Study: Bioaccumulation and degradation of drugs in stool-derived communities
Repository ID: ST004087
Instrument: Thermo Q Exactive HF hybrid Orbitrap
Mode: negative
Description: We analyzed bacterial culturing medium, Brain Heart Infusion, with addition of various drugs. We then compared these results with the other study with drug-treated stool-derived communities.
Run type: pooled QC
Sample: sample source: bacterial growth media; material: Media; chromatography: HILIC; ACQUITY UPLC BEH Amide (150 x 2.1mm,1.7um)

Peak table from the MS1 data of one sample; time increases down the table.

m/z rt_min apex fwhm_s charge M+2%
745.358 1.86 7.8e5 4 1 13
186.113 1.86 6.0e5 7 1 -
87.008 1.86 5.2e5 20 - -
215.049 1.86 3.1e5 4 - -
209.104 1.86 2.4e5 3 - -
128.959 1.86 1.8e5 15 - -
298.055 1.86 1.6e5 3 - -
191.997 1.86 1.5e5 4 - -
313.114 1.87 3.6e5 4 - -
261.088 1.87 2.4e5 3 - -
154.062 1.87 1.6e5 4 - -
197.056 1.87 1.5e5 5 - -
75.008 1.88 7.1e5 3 - -
275.039 1.88 4.7e5 4 - -
99.044 1.88 4.1e5 5 - -
245.114 1.88 2.6e5 6 - -
323.098 1.88 1.7e5 4 - -
187.042 1.88 1.4e5 4 - -
101.024 1.88 7.9e5 12 - -
485.262 1.88 1.8e5 6 - -
341.108 1.88 1.3e5 3 - -
200.056 1.89 2.8e5 4 - -
216.088 1.89 1.8e5 5 - -
356.256 1.90 1.3e6 3 1 -
191.002 1.90 1.0e6 4 1 -
164.057 1.90 6.9e5 3 - -
132.867 1.90 1.8e5 3 - -
437.157 1.90 1.7e5 3 - -
353.110 1.90 1.7e5 3 - -
470.249 1.90 1.5e5 3 - -
376.224 1.90 1.4e5 3 - -
350.130 1.90 1.4e5 4 - -
163.049 1.90 1.4e5 4 - -
421.034 1.90 1.4e5 4 - -
455.167 1.90 1.4e5 5 - -
124.062 1.90 9.5e5 3 - -
389.097 1.90 5.6e5 3 1 -
348.133 1.90 4.6e5 3 - -
375.152 1.90 3.5e5 4 1 -
113.007 1.90 3.2e5 9 - -
